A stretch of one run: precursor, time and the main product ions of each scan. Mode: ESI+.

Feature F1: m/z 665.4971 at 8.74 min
strong (>30%): 447.290 365.133 325.193 233.172 175.131 117.090
medium (5-30%): 663.435 645.445 563.360 561.341 505.330 425.306 407.304 389.250 349.254 337.105 315.287 307.199 300.214 291.209 283.254 244.165 186.129 157.124 149.129 137.104 118.093 115.074

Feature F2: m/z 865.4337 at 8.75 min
strong (>30%): 551.318
medium (5-30%): 863.526 553.324 552.320
weak (<5%): 554.327 549.298 477.246 366.211

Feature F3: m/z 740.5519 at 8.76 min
strong (>30%): 309.276
medium (5-30%): 740.551 723.520 310.280 177.111 133.086
weak (<5%): 725.514 556.446 397.335 396.286 365.143 353.301 338.103 337.229 337.106 335.284 325.195 312.312 311.275 281.138 224.878 223.176 221.138 213.145 149.135 137.139 93.076 89.061

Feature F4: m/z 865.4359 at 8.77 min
strong (>30%): 552.319 551.317
medium (5-30%): 863.517
weak (<5%): 554.330 553.315 551.226 507.417 365.139 135.124

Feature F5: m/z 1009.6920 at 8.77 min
strong (>30%): 551.319 481.363
medium (5-30%): 553.322 552.320 499.376 483.376 482.368
weak (<5%): 1007.624 943.469 685.516 663.458 662.276 549.299 547.338 541.285 537.325 497.358 480.357 459.265 451.330 412.362 383.193 381.198 327.193 318.161 311.146 143.104 135.116

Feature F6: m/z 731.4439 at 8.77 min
strong (>30%): 731.443
medium (5-30%): 729.492 729.400 554.438 552.471 327.238 289.035 273.160 184.069 119.085
weak (<5%): 728.538 414.164 375.240 365.299 337.137 337.110 314.278 275.079 243.020 188.103 183.012 171.150 163.078 151.101 139.000 125.102 96.017 95.084

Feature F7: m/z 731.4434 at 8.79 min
strong (>30%): 731.442
medium (5-30%): 729.447 572.446 554.440 337.102
weak (<5%): 729.541 705.169 623.454 594.870 573.467 559.317 551.294 454.143 437.248 368.313 365.131 332.224 299.142 261.107 231.216 203.017 177.123 171.100 153.092 149.058 145.095 137.097 125.093

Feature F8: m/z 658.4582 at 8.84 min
strong (>30%): 658.460
medium (5-30%): 656.458 655.386 643.460 563.502 467.324 423.268 366.135 359.292 337.108 319.116 317.205 310.285 309.274 229.164 199.130 177.117 151.095 141.163 135.118 124.998 116.062
weak (<5%): 543.336 490.285 409.241 169.078 165.086 131.067

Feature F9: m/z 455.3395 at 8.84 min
strong (>30%): 455.336
medium (5-30%): 453.334 437.349 411.124 397.291 341.290 337.099 255.205 223.061 200.156 187.146 185.139 181.123 172.129 169.019 159.118 147.107 141.131 133.100 129.037
weak (<5%): 384.133 381.349 274.226 259.221 253.197 209.126 175.117 121.104

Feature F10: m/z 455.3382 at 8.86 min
strong (>30%): 453.335 437.338 399.369 367.293 303.130 261.180 225.169 217.102 203.175 191.182 187.112 177.162 173.128 171.103 171.055 158.106 156.096 151.109 151.086 151.002 149.135 140.064 137.094 133.059 121.102 110.098 109.103 105.069

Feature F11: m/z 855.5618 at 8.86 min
strong (>30%): 855.558 365.137
medium (5-30%): 853.558 835.580 834.569 515.362 513.346 508.344 497.350 475.340 439.321 397.403 383.235 366.135 361.315 337.105 335.264 329.002 315.283 301.207 283.260 265.118 253.145 239.133 227.123 184.070 133.099 121.106

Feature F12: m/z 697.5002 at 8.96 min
strong (>30%): 447.294 423.131 407.295 389.248 367.066 291.215 233.172 215.143 175.134 117.091
medium (5-30%): 694.521 679.462 563.377 558.416 541.387 505.338 503.298 483.375 448.312 425.309 349.258 349.049 337.101 309.281 244.168 207.138 186.121 157.115

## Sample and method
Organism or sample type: Homo sapiens
Instrument: maXis
Study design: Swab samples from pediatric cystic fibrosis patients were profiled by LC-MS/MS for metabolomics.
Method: maXis LC-MS/MS
Clinical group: pediatric cystic fibrosis
Title: Pediatric CF samples
Accession: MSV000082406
